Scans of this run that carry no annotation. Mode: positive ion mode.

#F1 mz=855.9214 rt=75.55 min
393.417 92 | 435.505 71 | 561.664 84 | 589.730 70 | 603.780 78 | 729.903 70 | 772.072 72 | 785.996 92 | 799.923 148 | 837.967 999

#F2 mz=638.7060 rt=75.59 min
356.414 425 | 357.417 999 | 358.393 663 | 620.741 96

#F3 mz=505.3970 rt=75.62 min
91.009 680 | 93.858 627 | 109.100 999 | 134.000 786 | 214.952 692 | 274.145 712 | 359.171 740 | 473.153 791

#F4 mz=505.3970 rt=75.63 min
123.127 227 | 137.126 69 | 151.143 102 | 193.193 91 | 219.991 98 | 448.493 78 | 478.521 104 | 487.412 999 | 488.520 257 | 496.989 169

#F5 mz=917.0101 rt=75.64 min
95.085 80 | 97.100 120 | 109.101 105 | 111.116 151 | 123.116 119 | 300.327 115 | 328.355 90 | 342.335 124 | 898.969 71 | 917.005 999

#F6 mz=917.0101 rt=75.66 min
882.074 90 | 899.216 390 | 900.121 999

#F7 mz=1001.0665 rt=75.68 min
927.140 83 | 948.195 110 | 966.083 999 | 983.200 170 | 984.166 314

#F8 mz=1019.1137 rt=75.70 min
605.584 82 | 717.764 39 | 719.910 79 | 745.844 77 | 747.925 63 | 964.105 39 | 983.218 107 | 984.220 119 | 1001.208 999 | 1002.256 121

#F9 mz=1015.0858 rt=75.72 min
395.476 44 | 659.655 123 | 687.877 48 | 715.798 72 | 962.125 70 | 979.013 77 | 980.242 507 | 983.153 44 | 997.169 754 | 998.203 999

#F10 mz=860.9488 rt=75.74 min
97.101 34 | 111.116 31 | 124.999 31 | 184.073 999 | 185.077 67 | 300.326 125 | 338.378 40 | 356.388 141 | 860.954 346

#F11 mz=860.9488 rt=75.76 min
842.913 134 | 843.979 999

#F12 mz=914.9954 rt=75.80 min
578.831 49 | 817.084 71 | 879.167 36 | 880.126 140 | 880.983 37 | 897.120 462 | 898.116 999

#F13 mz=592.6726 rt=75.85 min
591.736 137 | 592.725 999

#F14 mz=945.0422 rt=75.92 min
197.175 32 | 926.478 101 | 927.948 999

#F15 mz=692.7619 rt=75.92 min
282.315 152 | 286.310 38 | 300.325 29 | 328.356 28 | 352.393 57 | 370.403 36 | 380.424 56 | 454.497 36 | 674.751 60 | 692.762 999

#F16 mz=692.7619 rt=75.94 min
282.318 521 | 286.328 266 | 300.313 403 | 328.372 721 | 370.431 740 | 412.490 487 | 454.511 999 | 538.628 548 | 674.825 641 | 675.802 634

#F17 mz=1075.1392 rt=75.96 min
690.740 428 | 691.753 345 | 775.940 286 | 998.079 301 | 1010.279 463 | 1022.146 396 | 1027.955 747 | 1040.266 407 | 1057.271 999 | 1058.151 600

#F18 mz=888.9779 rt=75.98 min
589.738 47 | 632.883 30 | 734.927 33 | 828.826 30 | 854.102 56 | 870.369 54 | 871.266 286 | 872.086 999

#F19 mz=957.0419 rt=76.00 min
859.174 89 | 873.176 81 | 899.150 116 | 901.180 67 | 915.130 65 | 921.510 92 | 922.241 424 | 938.221 72 | 939.143 666 | 940.072 999

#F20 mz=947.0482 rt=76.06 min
928.163 89 | 929.235 330 | 930.068 999

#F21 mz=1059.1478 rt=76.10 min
771.850 48 | 803.479 42 | 983.241 46 | 984.066 48 | 1001.186 39 | 1003.095 39 | 1006.121 390 | 1024.112 776 | 1041.213 542 | 1042.215 999

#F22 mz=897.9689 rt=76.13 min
505.567 71 | 617.816 78 | 645.813 72 | 786.012 97 | 800.042 79 | 814.077 142 | 828.090 119 | 841.935 70 | 880.022 999 | 880.947 129

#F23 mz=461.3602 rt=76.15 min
85.118 489 | 99.093 466 | 141.131 915 | 149.091 155 | 155.147 576 | 289.177 953 | 303.211 999 | 307.233 456 | 321.260 362 | 443.458 156

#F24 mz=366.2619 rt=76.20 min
199.966 63 | 271.278 45 | 303.346 45 | 309.043 999 | 311.232 88 | 320.390 66 | 331.383 148 | 340.021 321 | 348.269 345 | 349.373 308

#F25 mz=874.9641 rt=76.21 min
575.654 131 | 577.647 80 | 590.704 34 | 601.648 73 | 603.685 60 | 689.857 89 | 857.189 314 | 858.077 999

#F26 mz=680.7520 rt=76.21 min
356.388 494 | 357.391 999 | 358.394 489

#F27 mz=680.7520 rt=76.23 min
357.419 999 | 358.389 506

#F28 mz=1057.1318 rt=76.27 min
367.371 80 | 689.794 68 | 733.149 88 | 997.442 71 | 1004.331 140 | 1011.159 99 | 1021.117 127 | 1022.301 999 | 1039.341 744 | 1040.320 964

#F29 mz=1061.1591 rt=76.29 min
1006.037 42 | 1008.167 35 | 1025.080 91 | 1026.233 120 | 1042.568 100 | 1043.194 999 | 1044.128 144

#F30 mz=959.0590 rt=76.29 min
95.085 161 | 97.101 254 | 109.101 140 | 111.117 245 | 123.117 142 | 125.132 159 | 151.149 111 | 300.324 142 | 356.390 123 | 959.052 999

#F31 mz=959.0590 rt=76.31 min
924.095 89 | 940.267 89 | 941.403 406 | 942.139 999

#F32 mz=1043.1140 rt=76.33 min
969.199 66 | 990.277 146 | 1008.157 999 | 1025.265 157 | 1026.220 321

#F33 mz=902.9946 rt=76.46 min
590.686 50 | 591.718 30 | 603.596 139 | 885.108 165 | 886.041 999

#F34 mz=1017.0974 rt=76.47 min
106.965 292 | 109.148 290 | 139.827 304 | 201.127 999 | 321.689 316 | 461.566 292 | 488.060 289 | 644.324 305 | 665.342 349 | 992.974 324

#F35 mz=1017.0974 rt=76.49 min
1000.159 999

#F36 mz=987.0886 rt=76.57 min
225.213 33 | 300.324 49 | 566.763 36 | 631.749 70 | 659.832 38 | 926.970 52 | 952.280 78 | 968.587 155 | 969.352 349 | 970.153 999

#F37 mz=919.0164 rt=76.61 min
338.367 65 | 680.834 94 | 704.127 58 | 873.126 111 | 883.214 112 | 884.054 81 | 887.087 156 | 900.559 242 | 901.580 823 | 902.218 999

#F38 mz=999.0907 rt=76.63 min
340.378 49 | 901.095 60 | 941.251 55 | 943.148 147 | 957.257 48 | 963.087 79 | 964.163 299 | 965.084 60 | 981.260 999 | 982.259 418

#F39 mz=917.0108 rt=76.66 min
899.159 369 | 900.067 999

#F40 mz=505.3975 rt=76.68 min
177.000 130 | 364.320 349 | 393.242 265 | 445.868 197 | 447.456 155 | 448.432 213 | 487.453 999 | 488.493 801 | 489.378 136 | 497.759 178

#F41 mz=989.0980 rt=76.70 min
356.416 58 | 689.760 46 | 904.973 30 | 926.176 45 | 943.245 34 | 970.782 232 | 971.958 999

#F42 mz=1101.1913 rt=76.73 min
689.817 76 | 715.992 74 | 771.995 63 | 801.895 124 | 1025.524 76 | 1046.354 70 | 1048.347 297 | 1066.382 975 | 1083.313 373 | 1084.252 999

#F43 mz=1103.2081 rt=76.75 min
1067.295 88 | 1068.338 81 | 1085.286 999 | 1086.282 75

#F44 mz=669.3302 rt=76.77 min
277.304 75 | 340.058 319 | 364.811 31 | 552.718 256 | 580.883 76 | 609.361 57 | 640.789 40 | 650.729 141 | 651.715 333 | 652.413 999

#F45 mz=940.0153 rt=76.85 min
477.535 64 | 505.529 109 | 673.793 108 | 687.869 66 | 715.918 67 | 827.988 70 | 870.034 72 | 884.072 146 | 922.092 999 | 922.969 109

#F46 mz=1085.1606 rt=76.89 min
1011.238 41 | 1032.232 142 | 1050.131 999 | 1067.244 124 | 1068.184 288

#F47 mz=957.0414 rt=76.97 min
921.658 54 | 922.263 204 | 939.246 294 | 940.164 999

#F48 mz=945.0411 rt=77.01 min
927.150 225 | 928.083 999

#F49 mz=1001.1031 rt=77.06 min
618.784 54 | 903.195 124 | 917.270 37 | 927.723 37 | 965.294 62 | 966.304 57 | 969.415 49 | 982.603 162 | 983.534 443 | 984.294 999

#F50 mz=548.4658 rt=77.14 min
131.088 262 | 137.130 277 | 295.355 353 | 300.077 340 | 377.431 244 | 417.192 282 | 490.333 999

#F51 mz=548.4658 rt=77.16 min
305.237 158 | 313.354 449 | 370.303 176 | 418.301 146 | 460.857 236 | 471.445 149 | 489.349 270 | 490.374 871 | 530.705 999 | 531.546 928

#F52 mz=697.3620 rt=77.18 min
305.307 142 | 323.397 999 | 340.139 246 | 552.716 45 | 566.759 48 | 580.779 357 | 639.398 38 | 679.069 148 | 679.797 243 | 680.504 922

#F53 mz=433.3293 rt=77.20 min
85.090 548 | 127.098 814 | 141.132 980 | 149.048 178 | 275.053 999 | 289.081 901 | 293.154 384 | 307.220 250 | 320.929 161 | 416.411 137

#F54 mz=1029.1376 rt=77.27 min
370.364 46 | 969.127 43 | 971.103 73 | 994.307 49 | 996.412 36 | 999.015 113 | 1010.438 74 | 1011.400 395 | 1012.212 999

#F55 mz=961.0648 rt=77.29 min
647.915 157 | 648.856 89 | 925.885 137 | 942.256 475 | 943.403 666 | 944.143 999

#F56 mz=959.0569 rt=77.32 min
646.892 122 | 647.854 93 | 941.227 456 | 942.249 999

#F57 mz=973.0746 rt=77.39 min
475.523 93 | 662.983 92 | 884.567 108 | 901.134 78 | 936.879 93 | 938.238 75 | 939.255 127 | 942.057 84 | 955.264 589 | 956.323 999

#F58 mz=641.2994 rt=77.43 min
249.166 39 | 267.246 505 | 340.024 258 | 524.805 82 | 622.181 64 | 622.981 73 | 623.721 300 | 624.345 999

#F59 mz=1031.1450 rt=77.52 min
761.957 36 | 975.131 48 | 1012.753 152 | 1014.054 999 | 1014.915 43

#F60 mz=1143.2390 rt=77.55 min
820.008 112 | 875.207 191 | 891.693 191 | 905.873 126 | 1068.134 128 | 1090.341 426 | 1108.365 488 | 1125.421 999 | 1126.303 969 | 1134.904 141

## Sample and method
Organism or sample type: Homo sapiens
MS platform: LTQ Orbitrap Velos
Method: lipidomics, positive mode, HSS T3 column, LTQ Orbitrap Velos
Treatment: mock infection
Extract: MPLEx chloroform phase (lipids)
Time: 0 h
Material: primary human microvascular endothelial cells
Title: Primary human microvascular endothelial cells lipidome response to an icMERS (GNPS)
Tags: omics, lipidomics, MERS-CoV
